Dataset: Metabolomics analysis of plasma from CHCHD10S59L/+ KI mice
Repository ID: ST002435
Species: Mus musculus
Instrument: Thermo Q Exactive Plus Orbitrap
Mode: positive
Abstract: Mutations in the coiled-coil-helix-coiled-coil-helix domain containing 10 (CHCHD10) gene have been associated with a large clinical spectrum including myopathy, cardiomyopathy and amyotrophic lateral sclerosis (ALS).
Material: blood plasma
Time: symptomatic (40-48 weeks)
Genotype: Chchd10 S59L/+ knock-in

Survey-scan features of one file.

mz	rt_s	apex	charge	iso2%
396.312	313	8.7e5	1	-
339.156	313	5.6e5	1	-
322.131	313	4.9e5	-	-
130.066	313	3.1e5	-	-
128.071	314	2.1e6	-	-
242.176	314	8.1e5	1	-
305.135	316	2.6e5	-	-
382.296	316	2.6e5	-	-
289.101	316	4.4e5	1	-
271.202	316	3.4e5	-	-
325.249	317	9.1e5	1	-
564.361	319	4.0e5	-	-
267.146	320	3.3e5	1	-
99.092	320	4.9e5	1	-
174.149	321	5.6e5	-	-
275.143	323	9.1e5	-	-
102.128	323	6.7e5	1	-
368.281	324	6.5e5	-	-
346.223	324	3.2e5	1	-
116.082	325	2.7e5	-	-
100.076	325	3.7e5	-	-
297.182	327	5.4e5	-	-
170.118	327	1.1e6	-	-
325.249	327	9.9e5	1	-
305.135	327	9.0e5	-	-
330.203	327	5.5e5	-	-
188.129	327	5.0e5	-	-
143.082	327	4.9e5	-	-
173.093	327	4.0e5	-	-
210.161	327	3.8e5	-	-
319.151	327	3.5e5	-	-
233.187	327	3.0e5	-	-
201.087	327	3.0e5	-	-
171.077	327	2.9e5	-	-
157.098	327	2.8e5	-	-
231.098	327	2.8e5	-	-
95.061	327	2.8e5	-	-
203.103	327	2.6e5	-	-
142.123	327	2.6e5	-	-
242.150	327	3.3e5	-	-
196.108	329	3.1e5	-	-
293.133	330	3.2e5	1	-
360.229	332	4.2e5	-	-
170.118	333	1.9e6	-	-
342.140	333	1.7e6	1	-
114.067	333	1.7e6	-	-
305.135	333	1.5e6	-	-
143.082	333	1.5e6	-	-
134.118	333	1.1e6	1	-
113.071	333	1.0e6	-	-
173.093	333	9.6e5	-	-
125.071	333	9.5e5	-	-
325.249	333	9.1e5	1	-
330.203	333	9.1e5	-	-
171.077	333	7.2e5	-	-
188.129	333	7.2e5	-	-
319.151	333	6.8e5	-	-
157.098	333	6.6e5	-	-
104.108	333	6.6e5	-	-
203.103	333	6.4e5	-	-
81.046	333	6.4e5	-	-
201.087	333	6.1e5	-	-
189.087	333	6.1e5	-	-
114.092	333	6.1e5	-	-
231.098	333	5.9e5	-	-
95.061	333	5.9e5	-	-
210.161	333	5.3e5	-	-
185.093	333	4.9e5	-	-
97.040	333	4.7e5	-	-
141.066	333	4.7e5	-	-
180.087	333	4.3e5	-	-
129.066	333	4.3e5	-	-
153.066	333	4.2e5	-	-
97.077	333	4.1e5	-	-
99.056	333	4.1e5	-	-
127.087	333	4.1e5	-	-
233.186	333	4.1e5	-	-
159.077	333	3.7e5	-	-
217.082	333	3.6e5	-	-
155.082	333	3.6e5	-	-
142.123	333	3.4e5	-	-
240.171	333	3.3e5	-	-
187.108	333	3.1e5	-	-
296.259	333	2.9e5	-	-
245.114	333	2.8e5	-	-
359.189	333	7.7e5	1	30
115.124	333	3.4e5	-	-
325.249	334	7.7e5	-	-
296.259	334	3.5e5	-	-
330.203	334	3.1e5	-	-
300.193	334	3.0e5	1	-
305.135	334	6.6e5	-	-
319.151	334	4.9e5	-	-
203.103	334	3.6e5	-	-
112.076	335	6.2e5	-	-
267.117	335	1.3e6	1	-
192.123	335	3.7e5	-	-
132.114	335	2.9e5	-	-
130.159	335	6.4e5	-	-
321.218	337	6.8e5	1	-
